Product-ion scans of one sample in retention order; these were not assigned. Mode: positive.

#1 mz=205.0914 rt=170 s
strong (>30%): 119.001 145.017 161.066 163.029 181.040
medium (5-30%): 100.991 126.044 137.012 139.051 148.058 149.097 174.986 183.079 189.044

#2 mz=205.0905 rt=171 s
strong (>30%): 91.054 95.050 107.052 121.065 132.998 135.081 139.052 149.097 161.065 163.029 169.018 174.988 181.039 187.008

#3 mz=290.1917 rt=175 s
strong (>30%): 145.050 202.109 205.018 223.029 241.039
medium (5-30%): 102.092 123.117 128.070 160.101 187.008 215.061 242.045 259.051 273.161

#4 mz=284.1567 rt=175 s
strong (>30%): 265.144 284.158
medium (5-30%): 121.065 215.062 223.029 233.070 241.040 241.076 247.183 259.089 265.193 266.147 282.142 282.177

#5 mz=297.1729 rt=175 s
strong (>30%): 261.161 279.172 297.173
medium (5-30%): 179.119 193.044 205.020 209.040 215.023 223.030 233.167 237.035 241.040 295.072 295.156

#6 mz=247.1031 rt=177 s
strong (>30%): 100.991 113.036 126.045 139.052 145.018 163.029 181.039 207.055 231.056
medium (5-30%): 119.002 121.101 137.014 190.069 225.090

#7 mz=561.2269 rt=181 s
strong (>30%): 231.056 249.067 387.136
medium (5-30%): 167.071 213.046 250.071 277.106 283.154 321.133 337.108 388.138 389.146 401.153
weak (<5%): 405.143

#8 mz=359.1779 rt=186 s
strong (>30%): 98.976 105.034 163.076 167.073 217.078 233.071 235.089 249.116
medium (5-30%): 116.987 158.997 187.077 199.066 203.060 215.063

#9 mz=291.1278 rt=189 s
strong (>30%): 139.053 161.066 163.029 207.056 233.073 247.105 251.083 269.118 277.099 291.130
medium (5-30%): 148.058 181.040 189.045 225.090

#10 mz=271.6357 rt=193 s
strong (>30%): 161.067 163.030 181.040 189.046 207.057 227.107 233.072 249.121 251.084
medium (5-30%): 139.054 145.019 183.080 205.095 225.068

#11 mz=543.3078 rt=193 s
strong (>30%): 541.270
medium (5-30%): 181.052 283.155 337.108 540.278
weak (<5%): 258.085 267.162

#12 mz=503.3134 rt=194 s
strong (>30%): 89.060 133.087 236.130 251.127 258.085 261.114 265.108 265.144 275.090 277.108 283.156 293.141 500.205 501.217

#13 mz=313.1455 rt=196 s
strong (>30%): 149.062 161.067 207.056 251.083 291.132 313.146
medium (5-30%): 139.054 163.030 181.042 189.046 233.073 269.119 277.100 311.200

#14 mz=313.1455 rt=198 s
strong (>30%): 105.034 149.061 293.192 311.200 313.147
medium (5-30%): 151.042 161.067 163.029 167.072 181.043 207.057 251.085 277.101 291.133

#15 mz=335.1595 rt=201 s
strong (>30%): 161.067 251.084 313.146 335.160
medium (5-30%): 139.054 160.060 163.030 181.041 183.081 189.046 207.057 233.073 277.100 291.133

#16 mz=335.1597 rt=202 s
strong (>30%): 161.067 207.057 251.083 313.147 335.160
medium (5-30%): 139.054 160.059 163.030 181.041 183.081 189.046 233.073 277.101 291.133

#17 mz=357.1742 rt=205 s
strong (>30%): 357.174
medium (5-30%): 161.068 163.030 183.082 207.058 233.073 238.100 251.085 260.113 277.101 313.147 321.129 335.161 335.662

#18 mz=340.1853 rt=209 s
strong (>30%): 105.034 136.075 163.077 164.074 181.050 207.059 233.075 245.076 251.086 263.087 337.679 338.175 340.187
medium (5-30%): 277.101

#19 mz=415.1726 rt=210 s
strong (>30%): 227.064 245.075 263.086
medium (5-30%): 209.053 246.078 264.089 281.096 415.173
weak (<5%): 171.036 173.063 189.047 205.090 207.058 228.067

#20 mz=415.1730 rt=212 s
strong (>30%): 227.064 245.075 263.086
medium (5-30%): 189.047 209.053 246.078 264.089 281.096 415.173
weak (<5%): 171.036 228.068

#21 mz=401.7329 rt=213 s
strong (>30%): 89.061 99.046 133.089 207.058 211.098 229.096 251.085 277.101 305.163 347.175 349.191 379.189 383.172 391.202

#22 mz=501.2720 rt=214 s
strong (>30%): 498.263 498.764 501.271
medium (5-30%): 89.061 133.088 217.109 261.136 305.164 349.191 393.218 476.250 476.751 499.266 499.766

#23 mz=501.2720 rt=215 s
strong (>30%): 498.264 498.765 501.272
medium (5-30%): 89.062 133.089 217.109 261.137 305.164 349.191 393.219 437.247 476.249 476.752 499.266

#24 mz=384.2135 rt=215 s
strong (>30%): 258.142 381.706 384.213
medium (5-30%): 89.061 107.052 133.089 177.116 207.058 233.077 251.086 277.101 359.694 381.205 382.206

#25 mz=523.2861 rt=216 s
strong (>30%): 520.277 520.779 523.286
medium (5-30%): 89.062 133.089 349.191 393.218 498.263 498.766 521.280 521.782
weak (<5%): 217.109 261.136 305.164

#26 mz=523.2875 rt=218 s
strong (>30%): 520.278 520.780 523.286
medium (5-30%): 89.061 133.089 217.109 261.137 305.164 349.192 393.219 437.247 498.263 521.280 521.782

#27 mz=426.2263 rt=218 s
strong (>30%): 426.226
medium (5-30%): 89.062 99.047 133.088 251.086 347.177 349.188 375.206 391.202 393.218 419.234 423.217 423.720 424.223

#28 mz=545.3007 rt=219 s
strong (>30%): 542.291 542.793 545.300
medium (5-30%): 89.062 133.089 349.192 393.220 520.277 543.294 543.796
weak (<5%): 261.137 305.164 437.246 520.779

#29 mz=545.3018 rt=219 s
strong (>30%): 542.292 542.794 545.301
medium (5-30%): 89.062 133.089 349.192 393.220 520.279 543.296 543.797
weak (<5%): 217.110 305.165 437.247 520.781

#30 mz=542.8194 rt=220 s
strong (>30%): 89.062 133.089 177.116 217.110 261.137 305.166 349.193 393.220 437.248 520.279 520.781
medium (5-30%): 155.074 251.087 277.103

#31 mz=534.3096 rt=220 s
strong (>30%): 89.062 133.089 177.116 217.110 261.137 305.164 349.192 393.220 437.247
medium (5-30%): 87.046 111.046 155.074 481.275 534.304

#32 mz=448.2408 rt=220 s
strong (>30%): 149.063 445.232 448.241
medium (5-30%): 89.062 105.036 150.067 233.084 234.088 235.092 391.203 435.230 437.249 445.733 446.235

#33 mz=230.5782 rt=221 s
strong (>30%): 105.037 149.064 179.007 197.018 215.029
medium (5-30%): 77.041 95.052 106.040 150.067 160.996 163.033 198.021 216.032
weak (<5%): 117.004

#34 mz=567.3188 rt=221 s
strong (>30%): 564.308 564.810 567.317
medium (5-30%): 89.062 133.089 542.294 565.311 565.812
weak (<5%): 261.139 305.166 349.193 393.222 437.249 542.796

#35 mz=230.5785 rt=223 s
strong (>30%): 105.037 149.064 179.007 197.018 215.029
medium (5-30%): 77.041 95.052 106.040 150.068 160.996 163.033 198.022 216.032
weak (<5%): 181.044

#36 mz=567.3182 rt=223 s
strong (>30%): 564.309 564.810 567.317
medium (5-30%): 89.062 133.089 393.221 437.248 542.295 565.311 565.812
weak (<5%): 261.139 305.167 349.194 481.276

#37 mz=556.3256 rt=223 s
strong (>30%): 89.062 133.090 177.117 261.138 305.166 349.192 393.221 437.248 481.276 553.335
medium (5-30%): 111.047 181.055 217.111 556.318

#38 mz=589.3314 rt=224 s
strong (>30%): 586.321 586.823 589.330
medium (5-30%): 89.062 133.089 564.307 587.324 587.825
weak (<5%): 261.138 305.166 349.193 393.220 437.248 564.810

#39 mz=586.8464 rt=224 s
strong (>30%): 89.062 133.089 177.117 261.138 305.166 349.193 393.221 437.248 481.276 564.308
medium (5-30%): 155.074 217.111 564.811 565.305

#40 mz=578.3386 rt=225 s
strong (>30%): 89.062 133.089 177.117 261.138 305.166 349.193 393.220 437.248
medium (5-30%): 87.046 111.047 155.074 217.111 481.275 578.333

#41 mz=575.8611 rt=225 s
strong (>30%): 89.062 133.089 261.138 305.166 349.193 393.221 437.249
medium (5-30%): 87.046 111.047 155.074 177.117 217.110 243.130 481.275

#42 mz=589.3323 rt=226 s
strong (>30%): 586.321 586.823 589.330
medium (5-30%): 89.062 133.089 393.221 437.249 587.324 587.826
weak (<5%): 261.138 305.166 349.193 481.275 564.307

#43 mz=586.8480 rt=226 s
strong (>30%): 89.062 133.089 393.221 437.249
medium (5-30%): 87.046 111.047 155.074 177.117 243.129 261.138 305.165 349.193 481.276 564.306

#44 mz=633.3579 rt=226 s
strong (>30%): 630.349 630.851 633.358
medium (5-30%): 133.089 393.221 437.248 481.275 631.352 631.854
weak (<5%): 89.062 261.138 305.166 349.193 525.303

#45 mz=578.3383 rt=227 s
strong (>30%): 89.062 133.089 177.118 261.136 305.165 349.193 393.220 437.248 481.275
medium (5-30%): 87.046 217.110 337.113 365.147 525.304

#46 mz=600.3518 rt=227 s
strong (>30%): 89.062 133.089 177.117 261.137 305.165 349.193 393.221 437.248 481.276
medium (5-30%): 87.046 155.074 217.110 525.303 600.347

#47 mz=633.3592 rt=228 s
strong (>30%): 630.349 630.851 633.358
medium (5-30%): 89.062 133.089 631.352 631.853
weak (<5%): 261.138 305.166 349.194 393.221 437.248 481.276 608.335

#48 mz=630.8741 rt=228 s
strong (>30%): 89.062 133.090 177.117 305.166 349.194 393.221 437.249 481.275
medium (5-30%): 87.046 155.075 217.111 243.129 261.138 608.336

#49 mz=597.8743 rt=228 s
strong (>30%): 89.062 133.089 177.117 305.165 349.194 393.220 437.248 481.276
medium (5-30%): 87.046 151.043 217.111 243.129 261.138 525.303

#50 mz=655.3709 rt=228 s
strong (>30%): 652.363 652.865 655.372
medium (5-30%): 133.089 393.221 437.249 481.276 653.366 653.866
weak (<5%): 89.062 261.139 305.166 349.193 525.304

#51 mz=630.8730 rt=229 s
strong (>30%): 89.062 133.089 177.117 305.166 349.193 393.221 437.248 481.276 608.334
medium (5-30%): 87.046 217.111 261.138 525.303 608.837

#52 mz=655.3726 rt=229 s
strong (>30%): 652.363 652.865 655.372
medium (5-30%): 89.062 133.089 437.249 481.276 653.366 653.867
weak (<5%): 177.117 305.166 349.193 393.220 525.302

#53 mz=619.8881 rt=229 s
strong (>30%): 89.062 133.089 177.117 393.220 437.248 481.276 540.022
medium (5-30%): 87.047 261.138 305.166 349.193 478.003 525.302 558.032

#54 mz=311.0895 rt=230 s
strong (>30%): 108.047 156.016 156.081
medium (5-30%): 92.052 154.065 155.073 157.084 173.062 218.029 245.110 311.090
weak (<5%): 141.057 209.075 230.086

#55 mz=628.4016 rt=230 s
strong (>30%): 89.062 133.089 177.117 305.166 349.194 393.220 437.248 481.275 525.303 608.335
medium (5-30%): 155.074 217.111 261.138 608.838

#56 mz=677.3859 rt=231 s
strong (>30%): 674.377 674.879 677.386
medium (5-30%): 89.062 133.089 437.248 481.275 675.380 675.880
weak (<5%): 261.138 305.165 349.193 393.221 525.303

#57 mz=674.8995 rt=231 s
strong (>30%): 89.062 133.089 177.117 349.194 437.248 481.275
medium (5-30%): 155.075 243.129 261.139 305.166 393.221 525.304 569.330 652.361

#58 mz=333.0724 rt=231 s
strong (>30%): 105.036 149.063 257.136 285.130 333.072
medium (5-30%): 125.064 150.068 181.054 209.076 215.029 229.141 243.119 331.160 331.219

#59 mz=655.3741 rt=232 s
strong (>30%): 652.364 652.865 655.373
medium (5-30%): 89.062 133.089 653.367 653.868
weak (<5%): 177.117 305.166 349.193 393.221 437.249 481.276 525.304

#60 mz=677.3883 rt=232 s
strong (>30%): 674.377 674.879 677.386
medium (5-30%): 133.089 675.380 675.881
weak (<5%): 89.062 177.117 305.165 349.193 393.222 437.249 481.276 525.303

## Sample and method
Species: Homo sapiens
Mass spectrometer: impact
Preparation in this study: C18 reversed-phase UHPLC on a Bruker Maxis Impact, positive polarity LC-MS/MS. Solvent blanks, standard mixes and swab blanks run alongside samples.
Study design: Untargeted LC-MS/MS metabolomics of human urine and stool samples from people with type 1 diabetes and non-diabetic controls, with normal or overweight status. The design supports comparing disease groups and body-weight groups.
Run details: method: C18 RP-UHPLC, positive mode, Bruker Maxis Impact; material: Urine
Dataset: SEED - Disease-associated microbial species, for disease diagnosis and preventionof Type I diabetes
